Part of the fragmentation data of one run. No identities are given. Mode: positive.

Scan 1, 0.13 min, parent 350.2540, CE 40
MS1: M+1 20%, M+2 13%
59.892[11.9] 105.074[72.8] 109.033[14.0] 133.105[52.6] 135.085[12.3] 171.120[100.0] 218.158[19.1] 287.688[12.5] 301.798[19.5] 350.255[33.4]

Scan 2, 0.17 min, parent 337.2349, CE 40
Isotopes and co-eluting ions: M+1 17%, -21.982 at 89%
79.617[8.8] 272.871[9.7] 301.784[17.2] 337.235[100.0]

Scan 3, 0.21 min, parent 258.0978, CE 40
93.058[12.0] 106.066[47.7] 186.058[5.4] 240.087[5.6] 258.097[100.0]

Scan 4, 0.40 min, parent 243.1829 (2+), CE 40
62.061[13.0] 81.071[15.9] 84.082[8.0] 102.092[100.0] 123.117[27.7] 243.183[45.8] 302.196[23.6]

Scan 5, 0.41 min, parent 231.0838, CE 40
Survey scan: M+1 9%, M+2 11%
50.025[4.2] 51.611[3.9] 71.592[4.3] 74.502[5.6] 231.084[100.0]

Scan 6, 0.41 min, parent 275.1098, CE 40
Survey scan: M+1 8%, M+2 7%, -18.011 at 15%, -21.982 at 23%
79.943[2.6] 80.948[2.9] 217.104[5.5] 227.245[2.9] 275.110[100.0]

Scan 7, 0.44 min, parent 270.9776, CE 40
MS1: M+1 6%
135.003[100.0]

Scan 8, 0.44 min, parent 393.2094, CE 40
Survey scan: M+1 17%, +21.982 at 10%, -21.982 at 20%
70.066[2.2] 105.052[2.3] 113.060[6.4] 114.064[3.4] 171.802[2.0] 301.797[3.8] 393.210[100.0]

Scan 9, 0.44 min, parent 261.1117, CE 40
217.105[9.8] 243.102[27.5] 261.108[100.0]

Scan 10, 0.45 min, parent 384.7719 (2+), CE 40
62.061[6.6] 81.071[13.6] 84.082[16.0] 102.092[100.0] 123.117[16.1] 128.107[5.1] 145.050[6.3] 202.108[14.0] 384.773[71.4] 585.375[6.1]

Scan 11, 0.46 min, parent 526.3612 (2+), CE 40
81.071[11.9] 84.082[28.7] 102.092[100.0] 123.117[15.5] 128.107[6.4] 145.050[8.1] 184.171[4.1] 202.108[17.5] 375.767[6.4] 526.362[89.7] 868.552[6.0]

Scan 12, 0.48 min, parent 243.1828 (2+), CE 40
57.071[5.2] 62.061[14.1] 70.066[7.8] 81.071[19.3] 84.082[10.3] 95.086[6.7] 97.066[6.7] 102.092[100.0] 123.117[25.9] 193.139[5.1] 226.180[19.3] 243.183[52.0] 302.196[25.8] 424.307[6.0]

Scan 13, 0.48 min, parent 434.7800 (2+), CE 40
62.061[6.0] 67.055[6.0] 81.071[30.5] 84.082[35.3] 99.045[5.9] 102.092[90.3] 123.117[32.1] 145.050[23.9] 202.108[47.9] 284.186[7.9] 285.183[5.3] 334.728[30.1] 335.230[10.0] 434.781[100.0]

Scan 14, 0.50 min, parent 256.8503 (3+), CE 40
62.061[14.6] 81.071[34.0] 84.081[14.7] 95.086[7.0] 102.092[100.0] 123.117[49.4] 145.050[13.0] 193.139[44.5] 193.641[8.1] 202.107[25.9] 240.196[15.6] 256.850[12.9] 302.197[30.9] 345.239[14.2]

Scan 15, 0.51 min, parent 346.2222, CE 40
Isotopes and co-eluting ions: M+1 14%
71.050[36.0] 74.097[75.0] 88.113[85.7] 93.071[34.9] 97.065[65.8] 99.045[63.9] 99.081[33.3] 102.129[100.0] 107.086[37.3] 109.065[52.6] 113.060[52.6] 123.081[73.2] 145.050[36.1] 301.806[43.7]

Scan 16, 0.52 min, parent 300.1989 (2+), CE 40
58.066[12.8] 70.066[10.4] 81.071[20.6] 89.060[16.9] 93.058[18.4] 102.092[42.5] 106.066[100.0] 123.117[21.7] 159.065[11.9] 193.138[32.7] 202.108[11.9] 216.122[13.3] 283.176[20.8] 300.198[54.2]

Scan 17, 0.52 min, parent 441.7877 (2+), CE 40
81.071[28.1] 84.082[33.3] 99.045[11.7] 102.092[94.6] 115.040[9.1] 123.117[33.9] 145.050[11.3] 159.066[12.9] 202.108[26.7] 216.123[30.5] 284.186[7.5] 334.728[23.8] 335.229[6.1] 441.789[100.0]

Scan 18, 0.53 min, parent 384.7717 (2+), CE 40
58.066[5.5] 62.061[6.9] 81.071[21.4] 84.082[25.8] 102.092[100.0] 123.117[27.5] 145.050[16.0] 193.138[10.2] 202.108[32.1] 284.185[5.9] 317.881[7.8] 318.214[7.8] 384.773[58.9] 585.375[5.9]

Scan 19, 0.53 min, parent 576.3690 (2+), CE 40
81.071[14.9] 84.082[32.3] 99.045[4.2] 102.092[49.8] 123.117[18.7] 145.050[18.6] 202.108[37.3] 284.186[6.7] 285.182[5.1] 375.767[3.5] 476.316[5.4] 485.287[3.3] 576.370[100.0] 968.574[3.4]

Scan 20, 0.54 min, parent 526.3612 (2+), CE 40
81.071[10.1] 84.082[29.8] 89.060[7.8] 102.092[100.0] 123.117[14.5] 128.107[6.4] 145.050[7.5] 202.108[21.2] 284.182[4.9] 285.182[5.4] 301.788[6.8] 327.201[7.6] 375.770[5.2] 526.362[76.0]

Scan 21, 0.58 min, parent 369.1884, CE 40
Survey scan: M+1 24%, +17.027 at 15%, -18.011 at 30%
72.949[9.9] 88.977[10.4] 90.977[11.6] 101.060[22.5] 113.060[12.8] 123.042[28.3] 123.082[11.6] 177.089[11.1] 181.084[18.0] 183.064[14.7] 237.109[25.2] 301.799[15.3] 369.187[100.0]

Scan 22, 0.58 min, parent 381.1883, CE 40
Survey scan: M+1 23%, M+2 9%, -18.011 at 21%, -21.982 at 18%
123.081[21.6] 169.009[16.5] 179.105[32.4] 187.810[13.9] 193.084[16.4] 200.961[13.7] 209.079[50.5] 218.792[14.8] 223.096[32.9] 301.779[31.2] 301.815[24.7] 307.152[16.2] 309.751[13.2] 381.185[100.0]

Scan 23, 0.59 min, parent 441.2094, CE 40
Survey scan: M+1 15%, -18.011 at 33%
81.071[70.3] 102.092[55.0] 102.128[67.3] 123.042[100.0] 151.926[49.9] 181.850[41.5] 301.783[66.7] 392.434[48.3]

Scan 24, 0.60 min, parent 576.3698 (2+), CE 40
81.071[11.8] 84.081[31.8] 88.113[16.2] 95.086[11.7] 97.065[10.8] 99.045[12.3] 102.092[37.0] 102.128[23.6] 123.081[13.2] 123.117[20.3] 145.050[12.6] 202.108[36.9] 301.790[28.0] 576.375[100.0]

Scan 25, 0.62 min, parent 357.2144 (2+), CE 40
81.071[35.9] 84.082[26.9] 99.045[50.9] 102.092[19.9] 115.039[21.7] 123.117[50.5] 143.094[27.6] 159.066[55.2] 202.108[30.5] 216.123[100.0] 250.155[69.3] 250.656[15.2] 357.215[84.7] 416.229[18.6]

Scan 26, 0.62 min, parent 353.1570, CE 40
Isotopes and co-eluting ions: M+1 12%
86.059[2.5] 88.113[2.2] 123.081[4.3] 301.777[3.3] 353.157[100.0]

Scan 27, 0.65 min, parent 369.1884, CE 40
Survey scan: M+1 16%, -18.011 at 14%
109.102[27.6] 123.081[28.8] 151.957[16.5] 177.089[37.0] 181.084[18.8] 183.064[38.5] 221.914[17.0] 301.800[63.8] 369.185[100.0]

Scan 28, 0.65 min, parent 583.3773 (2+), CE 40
81.071[24.8] 84.082[64.2] 99.045[16.3] 102.092[95.7] 115.040[9.1] 123.117[24.5] 145.050[12.2] 159.066[14.6] 202.108[22.9] 216.123[25.9] 284.185[9.5] 285.182[9.7] 476.320[10.2] 583.381[100.0]

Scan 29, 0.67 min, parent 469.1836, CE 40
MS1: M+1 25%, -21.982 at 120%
133.065[67.1] 155.869[4.0] 301.809[4.1] 319.116[16.1] 469.183[100.0]

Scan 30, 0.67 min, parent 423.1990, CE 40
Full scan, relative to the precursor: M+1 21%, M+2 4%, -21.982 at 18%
147.846[3.5] 240.232[9.5] 301.774[6.9] 368.276[4.0] 423.198[100.0]

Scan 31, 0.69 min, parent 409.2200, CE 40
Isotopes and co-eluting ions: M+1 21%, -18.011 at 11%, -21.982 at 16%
123.080[32.8] 301.807[37.5] 409.220[100.0]

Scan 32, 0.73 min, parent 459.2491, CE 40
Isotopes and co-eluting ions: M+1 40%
53.663[34.1] 60.274[41.3] 77.557[32.3] 91.164[32.3] 119.087[100.0] 127.682[32.7] 143.172[33.3] 144.237[34.0] 255.515[37.4] 301.788[77.1]

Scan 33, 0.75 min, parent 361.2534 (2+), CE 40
57.071[5.6] 58.066[4.1] 62.061[7.6] 81.071[19.2] 84.081[9.4] 95.086[4.4] 102.092[62.3] 123.117[28.9] 195.138[11.9] 301.806[6.8] 302.196[11.5] 307.858[4.1] 338.233[36.4] 361.253[100.0]

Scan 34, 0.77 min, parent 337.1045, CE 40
103.075[5.6] 301.799[6.4] 334.054[5.7] 337.105[100.0]

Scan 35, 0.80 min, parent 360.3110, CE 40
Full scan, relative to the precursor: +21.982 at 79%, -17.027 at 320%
55.364[55.7] 57.507[63.5] 76.420[59.8] 123.442[64.8] 301.790[100.0] 309.798[54.7]

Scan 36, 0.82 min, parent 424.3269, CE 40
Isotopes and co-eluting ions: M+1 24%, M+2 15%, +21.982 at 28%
57.034[90.8] 59.050[29.2] 77.962[30.0] 88.113[100.0] 89.061[59.2] 157.122[43.3] 160.056[31.2] 239.151[40.1] 301.807[93.5] 359.267[33.8] 371.259[35.3]

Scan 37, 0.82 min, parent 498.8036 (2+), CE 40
81.071[38.1] 84.082[64.2] 99.045[32.7] 102.092[20.9] 115.040[23.6] 123.117[37.7] 145.050[23.3] 159.065[55.9] 202.108[29.4] 216.123[85.4] 391.742[56.1] 392.243[18.9] 498.804[100.0] 699.404[24.9]

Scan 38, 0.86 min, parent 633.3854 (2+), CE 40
112.516[9.6] 123.117[15.1] 145.050[9.5] 202.108[15.1] 216.575[9.5] 301.787[14.0] 429.654[10.3] 472.590[10.8] 486.777[10.9] 633.387[100.0] 638.135[9.4] 732.630[10.4] 753.118[12.5] 1184.674[10.8]

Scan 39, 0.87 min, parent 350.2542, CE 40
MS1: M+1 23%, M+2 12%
55.934[13.5] 59.982[14.2] 93.071[14.8] 105.074[86.3] 130.865[14.2] 133.105[70.0] 138.030[16.1] 171.120[100.0] 218.156[27.5] 301.793[27.0] 350.258[33.3]

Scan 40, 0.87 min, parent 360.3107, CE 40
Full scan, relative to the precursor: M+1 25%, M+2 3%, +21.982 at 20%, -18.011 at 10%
67.557[54.3] 95.850[72.8] 115.363[66.7] 270.510[58.5] 301.796[100.0]

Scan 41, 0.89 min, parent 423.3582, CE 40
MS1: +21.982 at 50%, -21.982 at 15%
69.071[39.7] 79.055[33.5] 81.071[64.1] 95.086[43.7] 109.102[31.5] 121.101[31.7] 180.234[26.5] 301.792[100.0] 362.705[33.0] 371.295[45.8] 388.322[95.2] 423.359[72.4]

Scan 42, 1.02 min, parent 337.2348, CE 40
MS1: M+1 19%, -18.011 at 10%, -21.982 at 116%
52.574[8.6] 74.268[9.8] 301.810[17.2] 337.235[100.0]

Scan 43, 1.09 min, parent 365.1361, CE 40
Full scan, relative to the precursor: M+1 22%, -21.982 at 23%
94.033[7.9] 301.804[31.0] 348.291[10.9] 365.136[100.0]

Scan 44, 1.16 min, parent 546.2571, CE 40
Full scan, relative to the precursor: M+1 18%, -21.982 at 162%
86.098[20.9] 124.938[76.3] 125.000[9.8] 142.948[15.9] 167.980[42.7] 184.074[67.5] 185.991[19.3] 198.975[8.5] 207.999[19.5] 301.771[7.7] 301.806[7.6] 485.205[14.3] 541.500[6.5] 546.257[100.0]

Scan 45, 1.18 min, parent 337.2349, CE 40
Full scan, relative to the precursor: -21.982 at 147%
55.055[14.9] 67.055[15.9] 69.071[19.4] 81.071[16.3] 83.087[11.9] 95.087[16.2] 109.102[10.3] 110.972[10.6] 132.827[8.5] 301.793[17.8] 337.234[100.0]

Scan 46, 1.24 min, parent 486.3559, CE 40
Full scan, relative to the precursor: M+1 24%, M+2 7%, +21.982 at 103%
88.113[100.0] 301.784[4.6]

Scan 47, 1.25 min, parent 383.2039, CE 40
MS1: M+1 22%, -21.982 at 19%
214.136[4.0] 301.809[5.7] 336.161[3.3] 383.204[100.0]

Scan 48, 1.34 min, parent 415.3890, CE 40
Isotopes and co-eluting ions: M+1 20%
55.936[19.8] 92.992[17.2] 119.086[100.0] 301.794[51.2] 335.293[25.5] 352.321[18.5]

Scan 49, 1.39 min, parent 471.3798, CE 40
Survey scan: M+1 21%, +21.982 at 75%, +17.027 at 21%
55.055[40.6] 67.056[64.2] 72.045[47.9] 79.056[38.7] 81.071[37.9] 83.087[40.5] 95.087[91.5] 102.129[100.0] 131.086[51.3] 173.133[40.7] 175.887[37.7] 190.082[32.1] 305.729[33.7] 316.152[34.4]

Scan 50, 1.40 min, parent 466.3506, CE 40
52.020[14.7] 58.998[15.7] 67.891[16.2] 86.097[41.4] 104.108[31.6] 125.001[29.4] 149.810[13.6] 154.915[16.1] 184.073[29.5] 194.915[14.4] 301.789[36.2] 376.321[36.6] 466.345[100.0]

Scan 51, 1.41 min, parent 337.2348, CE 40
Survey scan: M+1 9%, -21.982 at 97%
81.071[19.6] 83.087[16.2] 109.102[20.6] 121.101[11.1] 301.793[15.7] 337.234[100.0]

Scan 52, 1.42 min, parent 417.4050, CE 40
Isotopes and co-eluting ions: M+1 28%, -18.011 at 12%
131.041[60.4] 184.018[66.3] 207.029[61.5] 354.340[100.0]

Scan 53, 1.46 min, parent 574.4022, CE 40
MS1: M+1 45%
88.113[100.0]

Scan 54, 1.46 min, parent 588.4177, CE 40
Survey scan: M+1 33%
60.082[7.8] 85.102[7.0] 102.128[100.0]

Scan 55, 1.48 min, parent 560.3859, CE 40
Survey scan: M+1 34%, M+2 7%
57.071[5.0] 74.097[100.0]

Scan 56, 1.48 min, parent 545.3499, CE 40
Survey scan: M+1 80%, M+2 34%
59.061[100.0]

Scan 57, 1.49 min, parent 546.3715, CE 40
59.061[85.0] 60.056[5.7] 60.082[79.7] 86.097[30.5] 125.000[18.6] 184.074[100.0] 546.363[6.1]

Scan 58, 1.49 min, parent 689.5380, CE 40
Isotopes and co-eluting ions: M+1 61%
60.082[6.0] 102.128[100.0] 116.144[5.9]

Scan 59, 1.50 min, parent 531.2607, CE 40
59.027[3.7] 59.030[3.1] 86.097[4.8] 184.074[9.7] 185.078[6.8] 301.811[4.4] 517.089[2.8] 531.261[100.0]

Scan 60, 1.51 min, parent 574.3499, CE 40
88.113[100.0] 184.074[7.4]

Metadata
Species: Homo sapiens; Rickettsia parkeri
MS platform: Thermo Q Exactive HF hybrid Orbitrap
Material: A549 cells
Time: 4 days
Treatment: Rickettsia parkeri infection
Strain: A549
Data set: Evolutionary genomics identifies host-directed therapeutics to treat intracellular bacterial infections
